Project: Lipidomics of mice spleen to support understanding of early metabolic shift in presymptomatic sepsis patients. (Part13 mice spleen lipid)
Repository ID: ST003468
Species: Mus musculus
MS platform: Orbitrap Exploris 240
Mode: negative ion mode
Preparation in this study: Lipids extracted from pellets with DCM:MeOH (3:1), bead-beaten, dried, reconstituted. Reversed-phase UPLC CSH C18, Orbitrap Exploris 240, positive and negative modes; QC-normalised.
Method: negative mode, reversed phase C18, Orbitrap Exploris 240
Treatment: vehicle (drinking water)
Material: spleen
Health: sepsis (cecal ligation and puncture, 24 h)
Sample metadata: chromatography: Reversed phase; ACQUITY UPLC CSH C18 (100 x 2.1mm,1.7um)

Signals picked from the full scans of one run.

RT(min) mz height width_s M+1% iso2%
13.54 1312.070 2.6e5 3 - -
13.54 849.109 2.3e5 3 - -
13.54 316.948 1.7e5 14 - -
13.55 1277.099 3.6e5 3 125 108
13.56 1120.141 1.3e6 3 89 53
13.56 1128.175 8.9e5 3 - -
13.56 1119.143 6.7e5 2 - -
13.56 796.546 3.7e5 3 - -
13.57 950.166 6.5e5 3 - -
13.57 949.162 6.5e5 4 - -
13.57 1040.208 3.3e5 3 100 -
13.58 921.150 9.2e5 3 89 56
13.58 1234.192 4.3e5 18 - -
13.58 872.682 3.8e5 3 - -
13.59 1071.167 1.2e6 5 105 93
13.59 804.590 1.0e6 5 67 -
13.59 987.632 7.6e5 6 56 -
13.59 1221.184 6.7e5 5 101 -
13.59 915.632 4.3e5 6 - -
13.59 876.202 4.1e5 3 - -
13.60 203.074 6.7e5 7 - -
13.60 1055.619 5.3e5 4 - -
13.60 874.665 5.0e5 5 - -
13.60 1287.280 4.2e5 5 - -
13.61 298.047 1.4e6 3 - -
13.61 847.645 1.0e6 5 59 59
13.61 877.214 9.0e5 3 - -
13.61 879.214 8.6e5 2 - -
13.61 822.601 8.3e5 4 - -
13.61 1016.726 8.3e5 3 - -
13.61 201.071 6.4e5 4 - -
13.61 846.563 4.3e5 4 - -
13.61 227.492 4.3e5 5 - -
13.62 878.214 9.2e5 4 - -
13.62 993.649 8.4e5 6 53 -
13.62 935.111 7.4e5 6 60 57
13.62 299.044 6.7e5 3 - -
13.62 995.077 5.5e5 4 - -
13.62 1133.131 4.8e5 6 - -
13.62 1228.216 4.0e5 6 - -
